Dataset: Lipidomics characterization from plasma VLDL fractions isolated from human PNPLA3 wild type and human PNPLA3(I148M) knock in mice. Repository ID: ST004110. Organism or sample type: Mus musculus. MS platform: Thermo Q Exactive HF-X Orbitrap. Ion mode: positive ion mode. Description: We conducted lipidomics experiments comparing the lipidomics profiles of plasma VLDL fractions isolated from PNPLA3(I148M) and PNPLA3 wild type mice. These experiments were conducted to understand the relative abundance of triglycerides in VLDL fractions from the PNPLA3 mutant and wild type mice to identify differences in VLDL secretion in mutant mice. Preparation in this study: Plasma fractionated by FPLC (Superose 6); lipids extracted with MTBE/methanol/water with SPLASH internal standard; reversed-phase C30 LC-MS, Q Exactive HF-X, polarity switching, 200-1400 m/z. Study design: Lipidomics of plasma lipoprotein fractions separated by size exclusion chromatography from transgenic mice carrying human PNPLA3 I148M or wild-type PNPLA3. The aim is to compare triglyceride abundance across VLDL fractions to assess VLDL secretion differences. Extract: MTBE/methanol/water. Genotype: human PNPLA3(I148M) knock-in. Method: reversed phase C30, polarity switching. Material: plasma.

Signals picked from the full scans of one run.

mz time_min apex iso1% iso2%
281.1600 18.36 1.1e5 - -
661.6609 18.38 1.2e5 - -
254.1610 18.39 1.6e5 - -
261.1961 18.39 1.3e5 - -
392.2877 18.39 1.2e5 - -
212.1757 18.39 1.2e5 - -
278.1600 18.39 1.2e5 - -
277.2019 18.41 1.3e5 - -
360.3236 18.41 1.2e5 - -
258.1561 18.42 1.6e5 - -
340.3321 18.42 1.2e5 - -
271.1764 18.42 1.2e5 - -
413.3237 18.44 1.4e5 - -
293.1969 18.44 1.2e5 - -
263.1865 18.44 1.2e5 - -
331.2091 18.45 1.5e5 - -
211.1441 18.45 1.2e5 - -
267.1930 18.45 1.2e5 - -
522.5080 18.45 1.2e5 - -
1026.9305 18.47 3.3e5 76 -
513.4197 18.47 1.3e5 - -
251.2229 18.47 1.1e5 - -
1052.9463 18.48 2.2e5 - -
1011.9168 18.48 2.2e5 95 -
496.3849 18.48 1.5e5 - -
321.2641 18.48 1.3e5 - -
606.6022 18.48 1.2e5 - -
240.1530 18.50 1.3e5 - -
785.6878 18.50 1.2e5 - -
541.4509 18.51 1.2e5 - -
239.0802 18.54 2.3e5 - -
457.2773 18.54 2.2e5 - -
309.1305 18.54 1.6e5 - -
263.1493 18.54 1.5e5 - -
203.1503 18.54 1.4e5 - -
224.8923 18.54 1.4e5 - -
329.1569 18.54 1.3e5 - -
1182.3439 18.55 2.1e5 - -
315.1226 18.55 1.3e5 - -
432.2383 18.55 1.1e5 - -
337.1979 18.55 1.1e5 - -
217.1197 18.55 1.1e5 - -
1183.3429 18.57 2.8e5 - -
1156.3279 18.57 2.6e5 88 -
1155.3272 18.57 2.0e5 - -
1199.3549 18.57 1.9e5 - -
341.2298 18.57 1.2e5 - -
353.2297 18.58 1.3e5 - -
204.1240 18.58 1.1e5 - -
212.1758 18.60 1.2e5 - -
267.1437 18.60 1.2e5 - -
668.6184 18.61 1.2e5 - -
272.1856 18.63 1.3e5 - -
725.6884 18.63 1.1e5 - -
636.6298 18.66 2.7e5 - -
637.6254 18.66 2.0e5 - -
995.9122 18.66 1.6e5 - -
297.2033 18.66 1.4e5 - -
226.0120 18.66 1.2e5 - -
214.1802 18.67 1.5e5 - -
311.1445 18.67 1.3e5 - -
343.1538 18.67 1.3e5 - -
476.3069 18.67 1.2e5 - -
372.2802 18.70 1.8e5 - -
337.1379 18.72 1.7e5 - -
759.6737 18.72 1.4e5 - -
321.2643 18.72 1.4e5 - -
293.1722 18.72 1.3e5 - -
531.5252 18.72 1.3e5 - -
221.1760 18.73 1.9e5 - -
413.3239 18.73 1.2e5 - -
218.1080 18.73 1.2e5 - -
266.1475 18.73 1.1e5 - -
235.1916 18.74 1.4e5 - -
211.1441 18.74 1.3e5 - -
244.1404 18.77 1.6e5 - -
265.1324 18.77 1.5e5 - -
331.2093 18.79 1.6e5 - -
606.6023 18.79 1.2e5 - -
289.1166 18.79 1.1e5 - -
740.5790 18.80 1.4e5 - -
814.7152 18.80 1.3e5 - -
425.2873 18.82 2.0e5 - -
261.1962 18.82 1.6e5 - -
216.1457 18.82 1.4e5 - -
241.0696 18.82 1.4e5 - -
320.2560 18.82 1.2e5 - -
212.1757 18.83 1.3e5 - -
210.0851 18.83 1.2e5 - -
453.3982 18.85 1.7e5 - -
243.0194 18.86 1.5e5 - -
278.2689 18.86 1.2e5 - -
889.7119 18.88 1.9e5 - -
888.7079 18.88 1.8e5 - -
751.6325 18.88 1.5e5 - -
761.6721 18.88 1.2e5 - -
277.0693 18.89 2.6e5 - -
341.2299 18.89 1.5e5 - -
914.7246 18.89 1.4e5 - -
496.3853 18.89 1.4e5 - -
270.1424 18.89 1.3e5 - -
207.1492 18.89 1.2e5 - -
725.6878 18.89 1.1e5 - -
335.9781 18.89 1.1e5 - -
477.4783 18.91 1.5e5 - -
408.3324 18.92 1.7e5 - -
343.2456 18.92 1.4e5 - -
785.6880 18.92 1.2e5 - -
1014.7555 18.94 3.5e5 52 -
231.1201 18.94 1.9e5 - -
964.7396 18.94 1.7e5 - -
466.3754 18.94 1.2e5 - -
339.2140 18.94 1.2e5 - -
279.1438 18.94 1.1e5 - -
761.8671 18.95 2.4e5 - -
679.6351 18.95 1.7e5 - -
321.2035 18.95 1.3e5 - -
293.1968 18.95 1.2e5 - -
476.3068 18.95 1.2e5 - -
760.8642 18.96 3.0e5 - -
452.3581 18.96 1.7e5 - -
392.2880 18.96 1.3e5 - -
279.1815 18.98 2.3e5 - -
275.1466 18.98 1.3e5 - -
606.6023 18.98 1.3e5 - -
706.5939 18.98 1.2e5 - -
430.3643 18.99 1.2e5 - -
224.8916 18.99 1.2e5 - -
337.2344 19.01 2.1e5 - -
264.1810 19.01 1.2e5 - -
319.2843 19.02 2.1e5 - -
210.0985 19.02 1.7e5 - -
265.0035 19.02 1.4e5 - -
647.6274 19.02 1.3e5 - -
341.1117 19.04 1.7e5 - -
406.2929 19.04 1.4e5 - -
265.1267 19.04 1.3e5 - -
217.1198 19.04 1.2e5 - -
229.1048 19.05 1.6e5 - -
785.6883 19.05 1.3e5 - -
251.1252 19.05 1.3e5 - -
337.1603 19.05 1.3e5 - -
209.1649 19.05 1.2e5 - -
469.3933 19.07 2.1e5 - -
333.2397 19.07 1.2e5 - -
246.1203 19.08 1.4e5 - -
688.5215 19.08 1.4e5 - -
672.6267 19.10 3.6e5 48 -
632.6346 19.10 2.2e5 - -
257.1722 19.10 1.9e5 - -
224.1501 19.10 1.6e5 - -
384.3473 19.10 1.4e5 - -
443.3344 19.11 3.0e5 - -
633.6306 19.11 2.4e5 - -
265.1324 19.11 1.4e5 - -
305.1574 19.11 1.3e5 - -
240.1531 19.11 1.2e5 - -
295.2243 19.13 1.6e5 - -
281.2335 19.13 1.6e5 - -
659.5142 19.13 1.5e5 - -
669.6285 19.13 1.5e5 - -
801.4947 19.13 1.5e5 - -
258.1561 19.13 1.3e5 - -
360.3237 19.13 1.2e5 - -
945.6954 19.14 5.8e5 56 -
864.7083 19.14 3.9e5 71 -
496.3851 19.14 1.6e5 - -
378.3212 19.14 1.4e5 - -
320.2557 19.14 1.4e5 - -
278.1602 19.14 1.3e5 - -
283.0701 19.14 1.2e5 - -
432.2382 19.14 1.1e5 - -
591.5649 19.15 3.6e5 - -
995.7104 19.15 2.5e5 75 -
914.7244 19.15 1.9e5 79 -
689.6429 19.15 1.6e5 - -
220.9346 19.15 1.2e5 - -
995.9131 19.17 2.7e5 79 -
497.4246 19.17 1.7e5 - -
429.3188 19.17 1.6e5 - -
229.1913 19.17 1.2e5 - -
1017.8950 19.18 3.3e5 80 -
1040.7713 19.18 2.6e5 82 -
746.6613 19.18 1.7e5 - -
518.2601 19.18 1.6e5 - -
647.6271 19.18 1.5e5 - -
328.2539 19.20 4.8e5 - -
385.2926 19.21 2.0e5 - -
744.6735 19.21 1.9e5 - -
221.1012 19.21 1.8e5 - -
766.7173 19.21 1.5e5 - -
531.5253 19.21 1.5e5 - -
725.6883 19.21 1.4e5 - -
369.3501 19.21 1.3e5 - -
722.5891 19.23 4.2e5 - -
277.2021 19.23 1.8e5 - -
513.4201 19.23 1.6e5 - -
761.6723 19.24 1.9e5 - -
592.5674 19.24 1.8e5 - -
430.3641 19.24 1.6e5 - -
